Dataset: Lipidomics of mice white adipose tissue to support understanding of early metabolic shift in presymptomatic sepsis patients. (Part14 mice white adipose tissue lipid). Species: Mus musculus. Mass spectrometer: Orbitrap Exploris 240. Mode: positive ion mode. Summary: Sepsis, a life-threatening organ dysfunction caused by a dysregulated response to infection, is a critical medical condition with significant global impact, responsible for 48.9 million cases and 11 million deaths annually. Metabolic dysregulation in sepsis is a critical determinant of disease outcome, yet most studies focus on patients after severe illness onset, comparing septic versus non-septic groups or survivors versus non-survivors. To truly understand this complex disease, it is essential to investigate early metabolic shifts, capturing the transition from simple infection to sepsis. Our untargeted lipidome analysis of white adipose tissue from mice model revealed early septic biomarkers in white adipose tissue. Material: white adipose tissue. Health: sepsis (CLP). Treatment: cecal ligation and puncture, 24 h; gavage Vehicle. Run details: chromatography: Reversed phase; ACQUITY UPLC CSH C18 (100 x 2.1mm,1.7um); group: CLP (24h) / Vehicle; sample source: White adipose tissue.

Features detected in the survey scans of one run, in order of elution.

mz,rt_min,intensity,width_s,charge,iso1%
806.722,14.18,4.5e6,7,1,45
755.616,14.18,3.2e6,5,-,-
672.629,14.18,3.1e6,4,1,51
612.556,14.18,2.4e6,8,-,-
691.528,14.18,1.9e6,3,-,-
812.677,14.18,1.7e6,10,-,-
792.707,14.18,1.5e6,5,1,36
722.528,14.18,1.3e6,7,-,-
708.511,14.18,1.3e6,5,1,53
841.715,14.18,1.1e6,4,-,-
665.460,14.18,8.9e5,4,-,-
533.493,14.18,8.2e5,3,-,-
850.692,14.18,7.2e5,5,-,-
737.543,14.19,6.5e6,5,1,20
749.570,14.19,3.7e6,3,1,52
712.620,14.19,3.0e6,3,1,45
816.299,14.19,1.8e6,3,1,83
1140.732,14.19,1.5e6,4,1,96
761.570,14.19,1.2e6,3,1,43
720.649,14.19,9.0e5,8,-,-
1336.398,14.20,5.4e6,5,1,117
1322.395,14.20,4.7e6,4,1,126
1315.292,14.20,2.1e6,3,1,117
1067.644,14.20,1.8e6,3,1,72
1296.566,14.20,1.6e6,3,-,-
765.543,14.20,1.6e6,3,1,55
1321.378,14.20,1.2e6,3,-,-
798.660,14.20,1.0e6,10,-,-
299.062,14.20,9.5e5,2,-,-
617.512,14.20,8.5e5,4,-,-
1335.392,14.21,2.5e6,5,-,-
837.681,14.21,2.0e6,5,-,-
874.653,14.21,1.5e6,5,1,59
779.616,14.21,1.4e6,5,1,61
1260.326,14.21,1.1e6,3,-,-
659.501,14.22,5.5e6,4,1,45
664.587,14.22,5.4e6,10,1,51
870.695,14.22,3.6e6,6,1,65
379.284,14.22,2.0e6,4,-,-
708.650,14.22,1.0e6,5,-,-
1264.068,14.22,9.8e5,3,-,-
1320.092,14.23,4.5e6,3,1,89
621.545,14.23,3.3e6,3,1,38
598.542,14.23,1.0e6,7,-,-
828.693,14.25,4.8e6,5,1,48
1296.095,14.25,4.1e6,3,1,89
439.378,14.25,3.0e6,3,-,-
830.726,14.25,2.6e6,7,1,50
782.629,14.25,2.1e6,4,-,-
1240.065,14.25,1.4e6,3,1,71
832.737,14.25,1.3e6,7,-,-
1392.092,14.25,1.1e6,3,1,96
1216.064,14.26,2.0e6,3,1,76
1440.148,14.26,1.6e6,3,1,96
313.274,14.26,1.6e6,3,-,-
635.502,14.26,1.5e6,4,-,-
597.545,14.26,1.3e6,4,-,-
341.305,14.26,1.2e6,5,-,-
703.606,14.26,1.1e6,5,-,-
712.646,14.26,8.5e5,3,-,-
647.459,14.27,5.2e6,4,1,55
1428.149,14.27,2.3e6,3,1,98
700.588,14.27,1.7e6,7,-,-
701.592,14.27,1.3e6,5,-,-
630.569,14.27,7.9e5,2,-,-
1348.122,14.27,7.8e5,3,-,-
894.695,14.28,6.1e6,5,1,58
1056.276,14.28,5.9e6,4,1,91
1267.261,14.28,3.7e6,6,1,106
1266.259,14.28,2.9e6,6,-,-
902.795,14.28,2.9e6,3,1,76
668.582,14.28,1.7e6,5,1,29
984.742,14.28,1.4e6,6,1,79
629.565,14.28,1.1e6,3,-,-
876.649,14.28,9.5e5,3,1,57
1417.275,14.28,7.4e5,4,-,-
1481.183,14.28,7.0e5,3,-,-
1119.242,14.29,4.5e6,6,1,61
624.557,14.29,2.1e6,7,1,57
781.630,14.29,9.9e5,12,-,-
768.628,14.30,4.4e6,4,1,72
1156.384,14.30,3.4e6,3,1,109
1143.384,14.30,2.7e6,3,1,87
1155.381,14.30,2.4e6,4,-,-
1142.383,14.30,2.3e6,3,-,-
365.320,14.30,1.4e6,3,1,26
1112.340,14.30,8.8e5,3,1,107
629.512,14.30,8.7e5,8,-,-
805.632,14.30,7.3e5,3,-,-
805.575,14.31,1.3e6,5,-,-
738.606,14.31,1.1e6,5,1,61
1141.366,14.31,7.9e5,3,-,-
367.336,14.31,7.1e5,3,-,-
789.601,14.32,3.8e6,3,1,43
655.527,14.32,3.8e6,5,1,50
1130.295,14.32,3.7e6,3,1,107
690.602,14.32,3.3e6,10,1,52
840.707,14.32,2.1e6,5,1,64
767.615,14.32,2.0e6,3,-,-
1187.358,14.32,1.7e6,3,1,91
